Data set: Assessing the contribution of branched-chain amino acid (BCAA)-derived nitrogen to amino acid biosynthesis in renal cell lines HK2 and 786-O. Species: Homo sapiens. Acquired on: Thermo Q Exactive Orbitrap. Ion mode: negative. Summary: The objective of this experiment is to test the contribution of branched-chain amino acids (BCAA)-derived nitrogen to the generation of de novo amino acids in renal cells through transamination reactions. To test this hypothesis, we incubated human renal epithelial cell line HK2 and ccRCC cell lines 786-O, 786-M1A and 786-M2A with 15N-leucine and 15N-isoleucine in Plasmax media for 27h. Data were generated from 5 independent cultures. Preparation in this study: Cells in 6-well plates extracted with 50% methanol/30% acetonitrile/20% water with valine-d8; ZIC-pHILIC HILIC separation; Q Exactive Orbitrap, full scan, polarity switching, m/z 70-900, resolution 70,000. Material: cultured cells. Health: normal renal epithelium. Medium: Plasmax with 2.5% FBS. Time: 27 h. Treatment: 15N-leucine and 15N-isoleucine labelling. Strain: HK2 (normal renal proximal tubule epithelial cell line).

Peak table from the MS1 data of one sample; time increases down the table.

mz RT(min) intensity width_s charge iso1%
319.026 10.07 1.0e6 13 - -
146.065 10.07 8.8e5 14 1 10
127.051 10.07 7.1e5 10 1 6
167.043 10.07 6.9e5 16 1 5
105.936 10.07 6.8e5 25 - -
313.112 10.07 4.8e5 10 1 12
102.056 10.07 4.3e5 9 - -
397.003 10.07 1.8e5 11 1 22
320.024 10.07 1.3e5 11 - -
273.007 10.07 1.2e5 18 - -
313.000 10.07 1.0e5 15 - -
300.093 10.07 6.9e4 10 - -
314.108 10.07 6.1e4 11 - -
128.048 10.07 5.9e4 13 - -
207.036 10.09 1.5e5 18 - -
306.010 10.09 7.0e4 13 - -
201.019 10.09 5.7e4 14 - -
157.123 10.11 1.1e6 6 - -
299.096 10.11 7.2e5 11 1 9
168.043 10.11 4.8e5 24 - -
117.928 10.11 1.0e5 44 - -
95.025 10.11 1.0e5 16 - -
321.023 10.11 6.5e4 11 - -
371.130 10.11 6.2e4 14 - -
101.072 10.11 5.9e4 14 - -
343.061 10.11 5.9e4 13 - -
113.035 10.13 9.1e5 14 1 4
86.024 10.13 8.2e4 53 - -
145.079 10.13 7.8e4 8 - -
125.035 10.13 7.3e4 15 - -
305.011 10.15 6.2e5 14 - -
114.019 10.15 5.5e5 15 - -
216.023 10.15 3.8e5 18 - -
153.028 10.15 3.2e5 16 - -
132.043 10.15 2.5e5 14 - -
308.097 10.15 1.4e5 14 - -
382.988 10.15 1.3e5 15 - -
193.020 10.15 8.8e4 15 - -
311.109 10.15 8.6e4 14 - -
140.978 10.15 8.0e4 52 - -
298.984 10.15 7.2e4 16 - -
129.092 10.17 6.2e5 14 - -
285.081 10.17 3.3e5 13 1 12
192.911 10.17 1.0e5 43 - -
166.957 10.17 9.9e4 53 - -
258.992 10.17 8.2e4 16 - -
365.135 10.17 7.6e4 11 - -
215.028 10.17 6.5e4 16 - -
364.956 10.17 6.2e4 16 - -
76.970 10.19 3.2e5 16 - -
249.054 10.22 2.2e5 15 - -
174.961 10.22 1.2e5 47 - -
116.959 10.22 7.6e4 50 - -
157.123 10.24 1.0e6 6 - -
140.919 10.24 1.2e5 44 - -
116.928 10.26 8.8e5 19 - -
161.045 10.26 7.2e5 5 - -
146.965 10.26 3.9e5 18 - -
195.905 10.26 2.8e5 49 - -
156.943 10.26 2.2e5 47 - -
334.895 10.26 1.1e5 14 - -
222.914 10.26 1.1e5 14 - -
125.097 10.26 9.3e4 87 - -
76.970 10.28 3.1e5 31 - -
184.967 10.28 1.7e5 50 - -
188.939 10.28 1.3e5 38 - -
350.860 10.28 6.7e4 37 - -
400.867 10.28 6.7e4 13 - -
328.878 10.28 5.8e4 13 - -
228.931 10.30 3.0e5 14 - -
162.959 10.30 2.3e5 40 - -
292.891 10.30 1.5e5 40 - -
294.903 10.30 1.1e5 14 - -
219.166 10.30 8.3e4 14 - -
222.764 10.30 8.3e4 14 - -
262.907 10.30 7.3e4 11 - -
224.762 10.30 6.5e4 15 - -
94.990 10.30 6.2e4 10 - -
105.936 10.32 7.5e5 15 - -
272.882 10.32 4.3e5 42 - -
310.901 10.32 3.0e5 39 - -
167.851 10.32 2.2e5 53 - -
94.984 10.32 6.4e4 16 - -
90.971 10.34 9.4e5 20 - -
313.930 10.34 3.5e5 39 - -
128.035 10.34 2.7e5 8 - -
205.832 10.34 2.5e5 52 - -
196.866 10.34 2.2e5 49 - -
155.946 10.34 1.5e5 48 - -
171.847 10.34 1.1e5 50 - -
207.829 10.34 1.0e5 30 - -
332.858 10.34 8.3e4 37 - -
330.861 10.34 8.3e4 33 - -
391.907 10.34 6.1e4 15 - -
173.957 10.36 7.9e5 23 - -
174.954 10.36 5.1e5 47 - -
233.923 10.36 3.0e5 40 1 11
234.921 10.36 1.9e5 42 - -
254.881 10.36 1.9e5 42 - -
99.045 10.36 1.7e5 31 - -
